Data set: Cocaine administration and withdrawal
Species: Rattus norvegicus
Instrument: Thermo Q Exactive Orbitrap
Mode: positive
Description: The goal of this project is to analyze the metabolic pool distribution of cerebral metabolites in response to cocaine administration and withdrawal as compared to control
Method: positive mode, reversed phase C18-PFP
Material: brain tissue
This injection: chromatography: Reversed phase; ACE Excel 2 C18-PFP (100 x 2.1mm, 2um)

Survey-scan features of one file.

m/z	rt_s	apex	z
659.9	230	2.3e4	-
917.4	230	2.2e4	-
351.1	231	6.4e4	-
950.4	231	5.4e4	-
857.4	231	5.1e4	-
170.2	231	5.0e4	-
714.8	231	4.0e4	-
946.0	231	2.2e4	-
317.2	231	7.3e4	-
899.1	231	5.9e4	-
628.5	231	5.4e4	-
952.7	231	4.4e4	-
316.2	231	4.1e4	-
86.5	231	2.8e4	-
386.2	231	2.5e4	-
898.1	231	2.3e4	-
206.1	232	1.1e5	-
333.2	232	1.0e5	-
189.1	232	5.0e4	-
824.2	232	3.8e4	-
835.3	232	3.7e4	1
548.5	232	3.5e4	1
829.6	232	2.7e4	1
355.2	232	2.4e4	-
157.2	232	4.3e4	-
879.5	232	7.3e4	-
754.1	232	3.9e4	-
449.3	232	2.3e4	-
480.8	233	9.4e4	-
95.4	233	9.3e4	-
325.2	233	7.7e4	-
472.1	233	6.6e4	-
628.2	233	5.8e4	1
402.1	233	5.8e4	-
491.8	233	5.5e4	1
920.6	233	5.1e4	-
482.1	233	5.0e4	1
634.6	233	5.0e4	-
635.8	233	4.8e4	-
411.2	233	4.1e4	-
929.3	233	3.6e4	-
403.2	233	3.5e4	-
631.0	233	3.4e4	-
928.4	233	3.3e4	-
927.6	233	3.2e4	-
326.2	233	3.1e4	-
630.0	233	3.0e4	-
633.9	233	3.0e4	-
415.3	233	3.0e4	1
785.9	233	2.4e4	-
418.1	233	2.3e4	-
484.9	233	2.3e4	-
849.9	233	2.3e4	-
923.5	233	2.3e4	-
654.1	233	2.2e4	-
406.1	233	2.1e4	-
619.8	233	1.1e5	-
490.0	233	1.0e5	-
401.1	233	7.9e4	-
635.2	233	6.0e4	-
624.2	233	5.7e4	-
404.0	233	5.3e4	-
412.2	233	5.2e4	-
618.8	233	4.7e4	-
621.9	233	4.5e4	-
922.8	233	4.4e4	1
657.1	233	4.2e4	1
656.0	233	3.9e4	-
414.2	233	3.8e4	-
632.4	233	3.6e4	-
636.8	233	3.5e4	1
653.6	233	3.5e4	-
387.2	233	3.2e4	-
483.8	233	3.2e4	-
413.2	233	3.1e4	-
405.1	233	3.1e4	-
134.3	233	3.0e4	-
498.0	233	2.8e4	-
918.4	233	2.8e4	-
497.1	233	2.8e4	-
391.1	233	2.7e4	-
966.9	233	2.6e4	1
650.2	233	2.6e4	-
713.7	233	2.5e4	-
851.8	233	2.2e4	-
651.1	233	2.2e4	-
785.0	233	2.2e4	-
197.1	234	8.2e4	-
410.1	234	5.2e4	-
620.1	234	4.8e4	-
600.9	234	3.6e4	-
921.2	234	3.1e4	-
496.2	234	3.0e4	-
655.1	234	2.6e4	-
392.0	234	2.3e4	-
399.0	234	2.2e4	-
455.3	234	4.6e4	-
218.1	235	4.7e4	-
570.3	235	2.3e4	-
195.1	235	9.5e4	-
504.6	235	4.4e4	-
335.2	235	4.3e4	-
503.4	235	3.2e4	-
336.2	235	2.6e4	-
514.0	235	6.8e4	-
494.3	235	5.4e4	-
206.9	235	4.3e4	-
495.0	235	3.6e4	-
977.1	235	2.7e4	-
992.9	235	2.2e4	-
164.1	236	7.6e4	-
969.3	236	3.6e4	-
672.4	236	3.5e4	1
454.4	236	3.3e4	-
437.1	236	2.3e4	-
313.1	236	2.2e4	-
101.2	236	3.1e4	-
972.5	236	2.8e4	-
963.8	236	2.5e4	1
129.2	237	7.0e4	-
283.9	237	6.3e4	-
146.3	237	5.9e4	-
177.0	237	5.7e4	-
904.0	237	4.9e4	1
970.5	237	4.7e4	-
159.2	237	8.4e4	-
912.5	237	7.7e4	1
293.0	237	6.4e4	-
904.7	237	5.0e4	-
191.2	237	4.9e4	-
274.1	237	4.9e4	1
915.0	237	3.8e4	1
884.2	237	3.6e4	-
694.6	237	2.7e4	-
217.1	238	6.7e4	-
526.4	238	5.6e4	-
276.1	238	2.9e4	-
469.0	238	2.6e4	-
524.8	238	9.9e4	1
294.2	238	7.2e4	1
317.2	238	7.0e4	-
536.0	238	6.0e4	-
516.2	238	5.2e4	-
318.2	238	4.8e4	-
319.1	238	2.4e4	-
154.2	238	2.3e4	-
830.6	238	6.8e4	-
329.3	238	2.3e4	-
203.1	239	8.1e4	-
305.1	239	4.9e4	-
225.1	239	4.6e4	-
236.2	239	2.9e4	-
279.1	239	2.6e4	-
820.9	239	2.4e4	1
111.2	239	2.2e4	-
877.7	240	3.2e4	1
547.5	240	2.9e4	-
483.5	240	2.8e4	1
269.1	240	2.6e4	-
242.0	240	7.6e4	-
557.9	240	6.3e4	1
538.4	240	5.7e4	-
870.1	240	5.0e4	1
352.2	240	3.3e4	-
498.9	240	2.9e4	-
258.1	240	2.8e4	-
329.6	240	2.5e4	-
100.2	240	2.3e4	-
174.2	241	3.8e4	-
878.1	241	2.4e4	1
254.3	241	2.1e4	-
934.4	241	9.3e4	1
925.6	241	9.0e4	1
869.7	241	6.5e4	1
813.1	241	5.2e4	-
869.2	241	4.2e4	-
936.8	241	3.3e4	1
803.5	241	2.5e4	-
298.2	241	7.6e4	-
861.2	241	5.7e4	-
299.3	241	5.2e4	-
933.8	241	5.2e4	-
340.3	241	5.1e4	1
970.5	241	4.5e4	1
905.5	241	2.9e4	1
498.4	241	2.2e4	-
804.0	242	8.1e4	1
926.2	242	6.6e4	-
812.8	242	6.0e4	1
962.0	242	3.5e4	1
969.6	242	3.3e4	-
815.2	242	2.8e4	-
812.2	242	6.6e4	-
570.4	242	5.0e4	-
568.8	242	4.4e4	-
391.0	242	4.3e4	-
970.0	242	3.8e4	1
961.1	242	2.7e4	-
784.4	242	2.5e4	-
560.4	243	3.6e4	-
